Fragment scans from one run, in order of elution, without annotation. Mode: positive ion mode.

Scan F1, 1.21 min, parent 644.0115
-----
x=175.1187 y=313
x=187.1116 y=241
x=264.1430 y=219
x=292.1238 y=241
x=299.1330 y=270
x=302.1116 y=216
x=310.1284 y=1000
x=311.1313 y=216
x=328.1455 y=365
x=399.1849 y=389
x=456.2158 y=432
x=487.2146 y=276
x=488.2240 y=219
x=641.3082 y=222
-----

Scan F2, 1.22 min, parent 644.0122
-----
x=86.0601 y=288
x=127.0893 y=190
x=171.0770 y=196
x=222.1142 y=211
x=293.1536 y=214
x=299.1335 y=238
x=310.1287 y=1000
x=328.1426 y=144
x=390.1678 y=270
x=399.1707 y=168
x=456.2268 y=231
x=487.2194 y=242
x=488.2098 y=196
x=644.0089 y=505
-----

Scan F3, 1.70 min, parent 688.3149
-----
x=110.0717 y=410
x=209.1045 y=193
x=217.1204 y=168
x=227.1135 y=1000
x=295.0964 y=302
x=340.1973 y=246
x=604.2704 y=315
x=605.2782 y=211
x=616.2815 y=159
x=634.2773 y=420
x=635.2904 y=157
x=652.2894 y=350
x=653.2969 y=209
x=688.3091 y=402
-----

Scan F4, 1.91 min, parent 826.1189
-----
x=146.0590 y=36
x=188.0708 y=381
x=189.0745 y=36
x=205.0965 y=176
x=206.0992 y=25
x=540.0128 y=24
x=622.0278 y=1000
x=623.0291 y=172
x=624.0342 y=28
-----

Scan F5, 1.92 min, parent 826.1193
-----
x=188.0710 y=363
x=189.0743 y=55
x=205.0976 y=121
x=540.0076 y=21
x=622.0283 y=1000
x=623.0303 y=147
x=624.0349 y=21
-----

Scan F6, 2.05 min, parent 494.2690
-----
x=164.1051 y=352
x=185.1675 y=197
x=188.0711 y=288
x=194.1163 y=408
x=198.1127 y=464
x=203.1021 y=163
x=212.1294 y=592
x=230.1383 y=1000
x=231.1432 y=218
x=234.1355 y=178
x=248.1481 y=186
x=263.1755 y=264
x=277.1935 y=166
x=410.2261 y=198
-----

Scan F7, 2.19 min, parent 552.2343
-----
x=83.0600 y=162
x=86.0616 y=137
x=110.0693 y=388
x=136.0757 y=638
x=137.0800 y=334
x=203.1025 y=1000
x=204.1045 y=163
x=207.1102 y=111
x=229.1508 y=118
x=255.1154 y=252
x=263.1740 y=151
x=284.1655 y=134
x=308.1119 y=120
x=324.1303 y=313
-----

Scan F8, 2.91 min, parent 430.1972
-----
x=86.0949 y=155
x=261.1309 y=59
x=270.1354 y=81
x=310.1603 y=333
x=316.1419 y=129
x=317.1372 y=89
x=325.1463 y=59
x=366.1782 y=84
x=371.6606 y=61
x=380.6622 y=1000
x=381.1655 y=372
x=381.6672 y=129
x=407.1921 y=64
x=430.1967 y=556
-----

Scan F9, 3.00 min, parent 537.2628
-----
x=136.0756 y=585
x=150.0896 y=364
x=182.1186 y=406
x=198.1124 y=909
x=216.1224 y=986
x=262.1021 y=436
x=313.1581 y=541
x=341.1522 y=364
x=361.1773 y=847
x=405.2062 y=441
x=495.2429 y=1000
x=495.7426 y=592
x=496.2453 y=363
x=537.2590 y=565
-----

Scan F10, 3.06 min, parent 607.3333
-----
x=86.0970 y=90
x=136.0770 y=135
x=155.0809 y=98
x=183.1496 y=117
x=185.1675 y=140
x=213.0872 y=92
x=213.1594 y=201
x=217.1327 y=136
x=230.1134 y=1000
x=231.1167 y=358
x=337.2282 y=324
x=360.1940 y=103
x=365.2216 y=248
x=594.3217 y=118
-----

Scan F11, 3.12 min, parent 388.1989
-----
x=120.0820 y=235
x=166.0863 y=215
x=171.1487 y=607
x=172.1499 y=184
x=177.1039 y=296
x=197.1321 y=194
x=258.1196 y=260
x=297.1472 y=195
x=311.1370 y=270
x=359.6686 y=263
x=361.6674 y=323
x=368.6730 y=1000
x=369.1741 y=253
x=384.6598 y=281
-----

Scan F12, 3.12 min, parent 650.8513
-----
x=173.1283 y=74
x=183.1491 y=60
x=201.1236 y=252
x=213.0885 y=82
x=230.1134 y=1000
x=231.1180 y=126
x=245.1282 y=54
x=300.1908 y=270
x=337.2248 y=160
x=365.2185 y=141
x=463.2529 y=57
x=594.3259 y=125
x=595.3268 y=56
x=609.3425 y=126
-----

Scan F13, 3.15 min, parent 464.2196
-----
x=131.0019 y=67
x=136.0737 y=121
x=170.0606 y=63
x=235.1458 y=81
x=326.1047 y=76
x=329.9491 y=67
x=407.1819 y=83
x=407.6747 y=1000
x=408.1782 y=543
x=408.6823 y=103
x=409.6784 y=71
x=410.1729 y=65
x=425.1995 y=88
x=464.2172 y=406
-----

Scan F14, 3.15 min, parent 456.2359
-----
x=119.0496 y=47
x=136.0755 y=1000
x=137.0793 y=89
x=197.1301 y=50
x=202.0525 y=52
x=229.1598 y=83
x=235.1422 y=212
x=236.1456 y=43
x=245.1196 y=45
x=263.1353 y=90
x=286.1707 y=63
x=292.1290 y=50
x=383.2356 y=41
x=405.2128 y=80
-----

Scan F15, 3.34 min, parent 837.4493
-----
x=86.0953 y=180
x=183.1486 y=211
x=230.1126 y=723
x=326.2214 y=205
x=331.1602 y=267
x=344.1792 y=1000
x=360.1985 y=533
x=644.0083 y=184
x=671.8688 y=161
x=672.3752 y=180
x=725.4150 y=205
x=730.8116 y=167
x=796.7157 y=165
x=837.4485 y=362
-----

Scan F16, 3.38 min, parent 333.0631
-----
x=108.0430 y=47
x=125.0721 y=56
x=130.0647 y=403
x=131.0689 y=47
x=177.0458 y=58
x=186.9032 y=67
x=206.0457 y=48
x=214.0866 y=56
x=214.1301 y=50
x=216.0532 y=44
x=239.0359 y=44
x=316.1730 y=62
x=331.1738 y=62
x=333.0653 y=1000
-----

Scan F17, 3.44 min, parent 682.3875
-----
x=197.1283 y=152
x=263.1367 y=360
x=264.1442 y=197
x=296.1947 y=210
x=340.1626 y=375
x=360.1899 y=1000
x=361.2055 y=191
x=453.2462 y=300
x=550.2996 y=155
x=636.3362 y=187
x=638.3611 y=146
x=653.3635 y=157
x=679.8479 y=257
x=680.8553 y=169
-----

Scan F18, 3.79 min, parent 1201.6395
-----
x=227.0984 y=215
x=344.1868 y=158
x=383.2303 y=1000
x=384.2304 y=208
x=411.2141 y=184
x=574.2858 y=249
x=575.2861 y=129
x=627.3516 y=359
x=672.3437 y=132
x=790.4153 y=165
x=791.4189 y=354
x=797.6196 y=139
x=1100.0916 y=139
x=1137.6654 y=175
-----

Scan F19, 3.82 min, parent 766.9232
-----
x=227.1020 y=291
x=310.1389 y=230
x=344.1794 y=1000
x=345.1829 y=532
x=381.2142 y=381
x=409.2067 y=800
x=410.2094 y=534
x=444.2076 y=214
x=455.2684 y=216
x=480.2800 y=362
x=508.2802 y=959
x=509.2766 y=274
x=583.3256 y=608
x=607.3602 y=307
-----

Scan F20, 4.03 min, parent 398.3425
-----
x=82.9788 y=58
x=84.9589 y=61
x=115.9574 y=79
x=156.1121 y=82
x=168.0010 y=76
x=207.9866 y=66
x=214.0692 y=93
x=248.9894 y=63
x=256.7345 y=79
x=273.0862 y=69
x=282.9211 y=61
x=284.9067 y=64
x=331.3904 y=73
x=398.3397 y=1000
-----

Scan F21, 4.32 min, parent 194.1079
-----
x=79.0566 y=83
x=82.9783 y=74
x=91.0531 y=79
x=107.0484 y=670
x=135.0444 y=1000
x=136.0473 y=221
x=139.0810 y=92
x=142.0458 y=109
x=147.0527 y=102
x=150.9127 y=97
x=152.9549 y=79
x=154.9308 y=105
x=172.9525 y=73
x=179.0830 y=79
-----

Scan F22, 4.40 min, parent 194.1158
-----
x=95.0834 y=64
x=97.0082 y=59
x=107.0488 y=921
x=109.0879 y=58
x=133.9083 y=47
x=135.0438 y=1000
x=136.0453 y=130
x=138.1232 y=72
x=143.9470 y=63
x=146.9350 y=64
x=149.0162 y=79
x=150.0941 y=53
x=166.0925 y=51
x=175.0923 y=63
-----

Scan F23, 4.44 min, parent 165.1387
-----
x=78.0472 y=71
x=84.9596 y=1000
x=89.9389 y=57
x=97.0369 y=79
x=98.0579 y=65
x=103.0532 y=179
x=105.0321 y=65
x=112.0080 y=65
x=114.0374 y=62
x=120.0793 y=243
x=123.0561 y=64
x=124.0886 y=61
x=140.1584 y=60
x=163.0864 y=74
-----

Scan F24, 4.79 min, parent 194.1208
-----
x=81.0398 y=81
x=88.9910 y=71
x=96.9942 y=60
x=107.0490 y=572
x=108.0541 y=115
x=126.0801 y=99
x=131.0524 y=60
x=135.0438 y=1000
x=149.1106 y=66
x=153.0022 y=74
x=163.0554 y=71
x=172.9776 y=61
x=192.1002 y=81
x=194.1192 y=73
-----

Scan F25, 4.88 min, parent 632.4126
-----
x=245.1567 y=37
x=337.2562 y=31
x=355.2632 y=1000
x=356.2676 y=293
x=357.2709 y=48
x=373.2750 y=197
x=374.2777 y=83
x=431.2784 y=89
x=447.2414 y=154
x=448.2433 y=39
x=465.2539 y=282
x=466.2567 y=60
x=483.2617 y=74
x=484.2712 y=31
-----

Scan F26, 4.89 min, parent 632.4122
-----
x=245.1528 y=25
x=337.2533 y=33
x=355.2635 y=1000
x=356.2666 y=241
x=357.2696 y=33
x=373.2723 y=189
x=374.2775 y=64
x=428.2706 y=37
x=431.2776 y=108
x=447.2410 y=173
x=448.2457 y=48
x=465.2530 y=202
x=466.2562 y=72
x=483.2623 y=48
-----

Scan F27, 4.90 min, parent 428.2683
-----
x=145.1003 y=32
x=147.1182 y=22
x=159.1160 y=33
x=213.1627 y=35
x=227.1439 y=29
x=241.1946 y=23
x=245.1533 y=58
x=273.1868 y=28
x=319.2430 y=29
x=337.2516 y=47
x=355.2631 y=1000
x=356.2679 y=280
x=373.2763 y=62
x=411.2211 y=48
-----

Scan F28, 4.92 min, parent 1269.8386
-----
x=373.2769 y=27
x=453.2602 y=123
x=454.2588 y=33
x=806.5251 y=25
x=843.5308 y=27
x=856.5387 y=48
x=857.5442 y=34
x=861.5442 y=1000
x=862.5495 y=602
x=863.5590 y=158
x=864.0282 y=21
x=864.5568 y=34
x=879.5527 y=49
-----

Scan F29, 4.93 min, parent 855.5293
-----
x=399.2129 y=75
x=431.2724 y=94
x=447.2463 y=330
x=448.2468 y=116
x=453.2669 y=75
x=465.2514 y=720
x=466.2480 y=199
x=483.2582 y=147
x=532.1355 y=85
x=559.3796 y=66
x=589.2286 y=63
x=633.8767 y=76
x=634.3602 y=61
x=855.5315 y=1000
-----

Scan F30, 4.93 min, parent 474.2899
-----
x=199.1580 y=51
x=213.1622 y=72
x=248.1695 y=71
x=355.2625 y=964
x=356.2674 y=55
x=409.1903 y=56
x=419.2423 y=61
x=431.2746 y=1000
x=432.2772 y=338
x=447.2433 y=512
x=448.2460 y=104
x=449.2885 y=102
x=465.2520 y=692
x=466.2545 y=78
-----

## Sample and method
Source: Cutibacterium acnes
Instrument: maXis
Strain: Propionibacterium acnes HL045PA1
Extract: methanol
Material: bacterial culture
Method: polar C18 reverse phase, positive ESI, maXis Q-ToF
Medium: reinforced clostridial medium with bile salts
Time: 72 h anaerobic incubation
Dataset: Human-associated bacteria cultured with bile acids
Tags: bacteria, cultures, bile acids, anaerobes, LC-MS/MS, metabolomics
